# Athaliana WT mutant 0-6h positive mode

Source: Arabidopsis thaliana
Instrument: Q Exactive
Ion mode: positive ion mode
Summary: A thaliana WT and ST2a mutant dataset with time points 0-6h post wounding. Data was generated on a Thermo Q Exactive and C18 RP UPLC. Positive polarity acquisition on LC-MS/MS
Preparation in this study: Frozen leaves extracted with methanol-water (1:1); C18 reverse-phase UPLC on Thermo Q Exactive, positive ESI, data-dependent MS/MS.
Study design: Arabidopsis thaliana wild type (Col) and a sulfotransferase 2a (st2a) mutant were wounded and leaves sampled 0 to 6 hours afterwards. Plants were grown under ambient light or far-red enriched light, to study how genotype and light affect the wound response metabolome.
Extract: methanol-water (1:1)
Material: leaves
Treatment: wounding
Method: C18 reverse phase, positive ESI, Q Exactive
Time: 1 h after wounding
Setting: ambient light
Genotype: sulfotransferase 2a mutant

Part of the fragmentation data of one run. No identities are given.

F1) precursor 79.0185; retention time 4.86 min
52.6117	1
55.3625	1
56.9655	100
58.5053	11
61.0113	1
61.3629	1
63.9984	7
65.8170	1
67.5105	28
73.0324	1
76.5157	5
79.0185	3
79.0218	9

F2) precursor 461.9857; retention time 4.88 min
56.9655	91
98.9758	96
102.9528	18
116.9861	29
134.9787	31
152.9893	15
155.9790	12
173.9898	15
188.0052	90
206.0157	33
219.9773	21
219.9862	14
230.0158	20
237.9879	34
246.0107	41
261.9879	12
262.0594	12
264.0211	100
264.0559	21
279.9982	30
382.0381	17
382.0569	19

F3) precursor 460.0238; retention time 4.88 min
101.0088	13
118.0113	10
119.0191	15
131.0190	15
140.0557	14
153.0270	6
156.0505	6
158.0664	9
186.0434	26
204.0537	53
217.0381	11
218.0279	31
220.0487	8
228.0541	8
236.0261	14
244.0487	12
256.0484	7
262.0591	100
346.0800	10
362.0576	7
364.0909	12
380.0822	17

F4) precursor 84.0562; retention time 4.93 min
56.0502	20
81.0683	1
84.0562	100

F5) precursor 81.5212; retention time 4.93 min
55.0548	6
56.9654	100
62.0443	6
79.0548	17

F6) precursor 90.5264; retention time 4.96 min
56.9655	100
70.0132	4
72.9378	1
79.0185	13
88.0237	1

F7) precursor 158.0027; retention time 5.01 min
54.9476	12
55.0185	2
56.9655	2
60.9871	4
67.0549	3
70.0658	2
70.9424	12
74.0243	4
78.9976	31
84.0211	2
84.0812	2
84.9602	2
88.9529	5
95.0860	2
97.0081	100
106.9923	29
111.9687	26
112.0760	3
113.0601	3
125.0027	81
129.9790	11
158.0027	2

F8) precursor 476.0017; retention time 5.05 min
56.9655	75
84.9603	9
88.9374	15
97.9679	11
98.9758	76
102.9528	8
116.9862	39
118.9476	9
134.9966	12
185.9897	24
194.0157	8
202.0209	57
204.0000	9
220.0312	15
233.9932	8
234.0021	15
244.0313	23
252.0035	13
260.0262	65
278.0368	100
294.0141	11
396.0550	14

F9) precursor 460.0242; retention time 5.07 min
101.0088	12
113.0087	7
119.0192	17
131.0189	17
140.0557	19
142.0714	7
153.0272	6
158.0663	12
162.9908	8
186.0433	29
204.0539	57
216.9651	10
217.0380	12
218.0281	34
220.0489	14
236.0260	15
244.0484	11
262.0593	100
278.0365	9
346.0804	8
362.0575	6
380.0819	15

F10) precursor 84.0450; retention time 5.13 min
53.0030	1
56.0502	20
67.0549	1
84.0450	100

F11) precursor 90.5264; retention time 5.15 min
56.9655	100
70.0132	4
72.9378	2
79.0185	11
88.0237	1

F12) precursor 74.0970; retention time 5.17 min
56.0501	33
57.0342	12
57.0705	12
74.0970	100

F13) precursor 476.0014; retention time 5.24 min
56.9655	76
88.9373	12
97.9680	13
98.9758	71
102.9528	6
116.9861	35
118.9477	10
134.9965	6
185.9896	23
194.0160	6
202.0208	48
204.0003	9
220.0315	17
233.9930	8
234.0020	10
244.0312	19
252.0036	14
260.0262	62
276.0034	7
278.0369	100
294.0139	9
396.0553	13

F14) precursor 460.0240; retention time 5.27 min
101.0088	11
118.0113	7
119.0190	16
131.0190	15
140.0555	16
153.0275	7
158.0662	12
186.0434	42
204.0539	62
217.0380	17
218.0280	44
220.0491	9
228.0536	6
236.0263	22
244.0485	9
256.0484	8
262.0593	100
278.0365	7
346.0797	7
362.0576	10
364.0906	13
380.0815	24

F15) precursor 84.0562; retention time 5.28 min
56.0501	22
67.0297	1
67.0549	1
84.0561	100

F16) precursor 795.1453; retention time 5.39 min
61.0113	13
71.9909	48
80.0501	4
81.0340	4
82.0657	4
85.0112	7
85.0291	7
87.0268	38
89.0425	5
98.0606	5
101.0423	3
102.0377	5
103.0579	5
114.0375	7
117.0371	4
128.0530	17
129.0370	4
129.0608	5
130.0322	9
132.0479	100
133.0141	4
196.0461	81

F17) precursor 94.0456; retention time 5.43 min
62.0245	18
71.0298	100
80.0350	5
82.0144	2

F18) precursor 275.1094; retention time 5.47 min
56.9655	46
110.9756	36
128.9860	39
146.9964	16
156.9808	17
174.9914	100
193.0020	62
211.0124	1
275.1099	96

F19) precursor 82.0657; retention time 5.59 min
53.0029	100
53.9981	13
54.0107	4
55.0549	9
62.0245	11
67.9899	10
71.0297	65
82.0657	12

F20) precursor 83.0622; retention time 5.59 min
51.9950	2
52.0189	2
53.0029	100
53.9982	14
54.0107	5
55.0186	1
56.0502	19
67.0549	1
67.9899	18
78.0093	3

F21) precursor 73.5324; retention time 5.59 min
50.8193	21
52.0192	19
52.2968	21
53.8625	18
55.0549	39
56.0502	100
56.0583	46
57.9049	19
61.0617	23
66.2234	21
71.0296	28

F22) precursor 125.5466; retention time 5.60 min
55.0549	4
56.9654	17
71.9525	3
77.0298	6
79.0063	4
82.0056	2
82.0117	3
82.0143	3
84.0562	3
84.9603	100
85.0514	1
87.0268	16
88.0116	24
91.0109	1
94.0180	1
100.0247	13
102.9706	21
108.0447	2
112.0248	2
114.0389	8
118.0354	5
120.9808	7

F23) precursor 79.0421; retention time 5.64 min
53.0029	50
53.9982	8
56.9655	100
58.5053	7
61.0113	7
61.5199	5
63.5790	5
63.9984	21
64.4269	5
65.5120	4
67.5105	26
75.9655	5
79.0423	23

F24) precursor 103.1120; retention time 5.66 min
53.0029	10
56.9655	12
58.9614	24
59.9227	5
60.0450	100
61.0113	35
61.0404	36
61.0484	9
71.0297	29
80.0349	25
80.9727	6
82.0142	28
84.9603	8
100.0248	37
101.0254	6

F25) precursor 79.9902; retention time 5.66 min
50.7474	6
50.8740	6
51.0220	6
53.0029	100
53.9982	22
55.1217	6
56.9335	6
60.8907	7
62.7479	5
67.9899	13
68.4408	6
69.5104	6
70.2258	5
73.6464	6
73.9342	6
77.9312	5

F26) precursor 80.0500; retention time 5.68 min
53.0029	57
53.9981	11
63.9828	3
65.9361	3
67.9899	11
71.0472	3
80.0500	100

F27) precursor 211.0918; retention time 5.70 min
56.9655	3
60.9872	4
67.0549	3
68.9828	9
78.9976	7
80.9932	5
82.0145	3
84.9603	5
86.9932	16
97.0081	19
99.0037	100
100.0247	8
105.0036	34
110.0091	4
117.0141	3
118.0351	3
123.0140	5
126.9983	27
128.0194	25
146.0298	5
147.0502	11
165.0609	4

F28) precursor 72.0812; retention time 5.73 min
53.0393	1
55.0185	1
55.0549	46
56.0502	2
57.0580	16
72.0814	100

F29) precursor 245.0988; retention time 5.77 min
55.9350	4
56.0023	4
56.9654	17
60.9451	3
62.0355	3
72.9377	9
84.0811	4
84.9603	15
102.9705	5
113.9639	5
132.9580	4
133.0820	4
166.9480	4
184.9691	10
196.7808	4
203.1614	3
206.8598	3
220.0584	4
221.9305	6
232.9306	4
245.0995	100

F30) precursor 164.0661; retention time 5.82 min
56.9654	2
60.9871	7
78.9976	8
80.9930	1
82.0143	2
91.0547	3
97.0080	14
99.0037	3
100.0248	12
101.0087	3
103.0545	2
104.0090	3
117.0574	1
118.0351	5
118.0652	2
119.0191	4
122.0194	100
143.0189	4
145.0350	2
146.0600	7
155.0189	4
161.0294	3

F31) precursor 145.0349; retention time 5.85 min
56.9654	1
60.9871	10
62.9297	7
62.9903	1
75.0266	14
78.9976	16
80.9932	2
84.9602	5
85.0289	1
86.0605	2
89.0390	1
93.0371	23
97.0080	35
99.0036	3
99.0443	1
104.0091	3
121.9664	8
122.0194	100
145.0353	2

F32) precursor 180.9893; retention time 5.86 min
54.9476	24
56.9654	30
60.0451	8
60.9871	7
70.9424	26
78.9976	19
84.9602	9
88.9528	9
97.0081	100
98.9758	22
99.0037	6
111.9687	62
116.9722	9
116.9861	17
129.9790	23
134.9965	8
135.0331	7
135.0635	6
139.0346	13
139.9633	9
157.9738	11
163.0582	11

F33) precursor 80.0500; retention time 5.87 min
53.0029	62
53.9982	7
57.0209	5
67.9899	14
80.0501	100

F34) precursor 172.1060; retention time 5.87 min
56.9655	12
84.9603	2
85.0749	2
98.9758	35
99.0904	4
107.0012	3
109.0747	23
110.0128	2
110.9756	3
116.9862	16
119.0179	3
126.1011	100
128.0231	6
128.9860	3
134.9965	4
137.0693	2
140.0412	5
146.9965	2
149.0466	6
152.9859	4
158.9965	14
172.1064	3

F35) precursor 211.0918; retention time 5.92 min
56.9655	5
60.9872	5
68.9828	11
78.9977	10
80.9933	5
84.9603	7
86.9933	16
91.0548	3
92.0580	3
97.0080	19
99.0037	100
100.0247	9
105.0036	30
118.0609	4
122.0195	3
123.0141	4
126.9984	27
128.0194	22
146.0299	4
147.0502	9
147.0633	27
165.0740	25

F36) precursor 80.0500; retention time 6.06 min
53.0029	62
53.9981	8
67.9899	11
80.0500	100

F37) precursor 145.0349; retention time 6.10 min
60.9871	9
62.9297	6
75.0267	9
78.9976	17
80.9933	2
84.9603	1
86.0606	1
93.0371	15
97.0080	36
99.0037	3
99.0444	2
104.0090	2
121.9663	7
122.0195	100
127.1233	1
145.0354	4

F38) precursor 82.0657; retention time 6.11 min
50.9323	3
53.0029	100
53.9982	16
54.0107	4
55.0185	3
62.0245	5
67.9899	19
71.0297	14
82.0656	7

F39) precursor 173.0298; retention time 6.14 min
56.9655	3
60.9871	8
67.0549	3
72.9378	4
78.9976	10
80.9932	10
90.9037	16
93.0371	5
97.0080	14
99.0037	46
104.0089	5
109.0746	7
110.0780	11
122.0195	100
126.1010	21
127.0988	6
127.1043	38
131.9300	3
131.9744	6
132.0037	18
149.9404	10
150.0142	81

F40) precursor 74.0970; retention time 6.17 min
56.0502	19
57.0342	6
57.0706	10
59.0174	1
74.0970	100

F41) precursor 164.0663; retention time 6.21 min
58.9957	3
60.9872	6
78.9976	9
80.9933	1
82.0143	7
82.9969	1
91.0548	1
97.0081	17
99.0038	3
100.0248	48
100.0761	2
104.0091	3
105.0373	2
117.9782	8
118.0352	21
122.0195	100
123.0406	3
136.0456	2
136.0759	1
140.0298	2
141.0508	2
145.0351	2

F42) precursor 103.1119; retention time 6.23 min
54.0062	5
56.9655	9
58.0684	3
58.9615	12
60.0450	76
61.0403	25
62.0246	4
71.0297	31
77.0022	3
80.0350	65
82.0144	47
86.0323	4
94.9199	3
99.0676	3
100.0247	100
101.0255	8

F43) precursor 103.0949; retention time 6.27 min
56.9655	6
58.9616	12
60.0451	77
61.0403	29
71.0297	29
80.0350	48
82.0144	40
85.0289	3
86.0322	3
100.0248	100
101.0256	5

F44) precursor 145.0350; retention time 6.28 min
60.9872	12
62.9297	5
75.0267	6
78.9976	15
80.9934	2
93.0372	9
97.0081	29
99.0037	4
99.0446	1
104.0090	3
121.9665	7
122.0195	100
145.0351	3

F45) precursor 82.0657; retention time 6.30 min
52.0189	3
53.0029	100
53.9981	9
55.0549	3
62.0244	14
67.0424	5
67.9900	9
70.0650	4
71.0298	41
76.9140	4
78.9194	4
82.0656	19

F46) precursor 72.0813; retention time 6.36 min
53.0393	1
55.0185	1
55.0549	47
56.0501	1
57.0580	18
72.0814	100

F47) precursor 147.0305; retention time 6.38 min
55.0549	7
56.0582	11
60.9871	10
61.0113	7
62.0147	3
64.9279	9
65.0062	6
78.9976	12
83.0691	6
88.0302	5
91.0548	3
97.0080	20
99.0037	4
99.0638	2
102.0458	4
119.0688	2
120.0559	2
122.0195	4
123.9645	9
124.0151	100
142.0255	12
147.0308	5

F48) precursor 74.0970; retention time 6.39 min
50.9751	1
55.9674	1
56.0501	19
57.0341	6
57.0705	11
74.0971	100

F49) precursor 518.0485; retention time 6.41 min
56.9655	100
84.9603	12
88.9374	11
97.9680	5
98.9758	37
102.9528	8
116.9862	17
118.9477	11
120.9633	5
134.9966	5
198.0801	6
210.0257	6
226.0573	7
228.0364	7
244.0678	60
262.0782	12
276.0389	6
286.0782	11
294.0502	8
302.0732	80
320.0837	42
438.1013	5

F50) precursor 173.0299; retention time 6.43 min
60.9871	7
67.0549	1
72.9378	1
78.9977	9
80.9933	8
81.0705	1
89.9404	1
90.9037	8
93.0372	2
97.0081	12
99.0038	50
104.0090	6
122.0195	100
126.9986	1
131.9299	2
131.9744	2
132.0038	20
145.0352	2
149.9404	4
150.0143	87
173.0302	3

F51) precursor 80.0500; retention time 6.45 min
53.0029	21
53.9981	5
63.0002	11
80.0500	100

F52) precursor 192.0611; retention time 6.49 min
56.9654	3
68.9828	17
82.0143	11
86.9932	27
97.0079	4
99.0037	9
100.0248	41
105.0036	33
105.0702	4
105.9634	4
110.0090	9
118.0351	8
122.0196	4
123.0141	5
123.9646	8
128.0195	100
133.0648	4
146.0299	16
146.0600	6
150.0142	5
151.0354	6
169.0347	7

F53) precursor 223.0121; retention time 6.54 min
55.0549	4
56.9654	8
71.9909	4
91.0547	3
98.9758	6
116.9862	3
118.0654	8
133.0523	15
146.0600	54
149.0235	5
158.9701	8
171.0552	6
172.0629	5
174.9849	9
176.9806	100
181.9861	3
182.0517	7
189.0245	6
190.0319	7
191.0573	5
194.9911	16
199.9966	39

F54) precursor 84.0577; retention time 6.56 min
53.0029	10
56.0502	29
63.8948	3
75.9092	4
78.9280	3
84.0562	100

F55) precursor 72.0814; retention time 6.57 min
53.0393	1
55.0185	1
55.0549	47
56.0502	1
57.0580	18
72.0814	100

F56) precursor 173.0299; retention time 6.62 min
60.9872	8
72.9378	1
78.9976	8
80.9933	6
90.9037	6
93.0372	1
97.0081	15
99.0037	50
104.0089	5
109.1016	1
122.0195	100
126.9982	2
131.9299	2
131.9745	1
132.0037	18
145.0354	2
149.9404	4
150.0143	81
173.0303	3

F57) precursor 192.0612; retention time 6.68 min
55.0549	2
63.0621	1
64.9278	3
68.9827	15
82.0143	14
86.9932	28
100.0247	43
105.0036	35
110.0090	9
118.0351	11
120.9475	2
123.0142	4
123.9644	8
125.0394	2
128.0194	100
133.0649	3
146.0298	20
150.0145	2
151.0243	2
151.0356	6
169.0345	7
170.0340	2

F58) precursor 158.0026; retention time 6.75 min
56.9655	5
60.9584	1
60.9871	4
63.0028	2
67.0549	2
70.0657	2
78.9976	29
84.0812	1
95.0497	2
95.0860	1
97.0080	100
102.0917	1
106.9922	25
112.0759	2
113.0600	2
120.0237	3
125.0027	84
130.0080	3
148.0183	3
158.0029	3

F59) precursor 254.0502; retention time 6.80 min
56.9655	2
58.9985	32
77.0090	19
84.9602	3
95.0195	4
101.0088	5
117.0398	3
119.0191	29
127.0243	6
137.0295	9
145.0346	86
163.0088	3
163.0451	100
168.0506	6
181.0557	5
186.0612	5
197.9631	3
213.0245	4
230.9563	3
231.0349	65
249.0453	8
254.0505	4

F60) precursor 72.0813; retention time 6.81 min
53.0393	1
55.0185	1
55.0549	44
56.0502	1
57.0580	19
72.0814	100

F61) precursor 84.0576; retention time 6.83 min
53.0029	2
56.0502	19
66.8894	1
84.0562	100

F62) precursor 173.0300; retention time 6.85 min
56.9655	1
60.9871	8
67.0549	2
72.9378	1
78.9976	8
80.9932	10
81.0704	1
90.9037	6
97.0080	13
99.0037	49
104.0089	6
122.0195	100
126.9984	1
131.9299	2
131.9743	1
132.0037	19
145.0352	3
149.9402	4
150.0142	91
173.0300	3

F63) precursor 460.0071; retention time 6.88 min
56.9655	25
98.9758	100
110.9757	2
116.9862	45
128.9860	2
134.9966	8
158.9965	14
174.9736	3
177.0070	8
192.9843	3
204.0365	2
228.0365	6
237.0277	2
244.0315	4
246.0466	2
253.0052	4
262.0418	16
271.0157	1
280.0526	3
314.9516	3
332.9619	20
350.9721	3
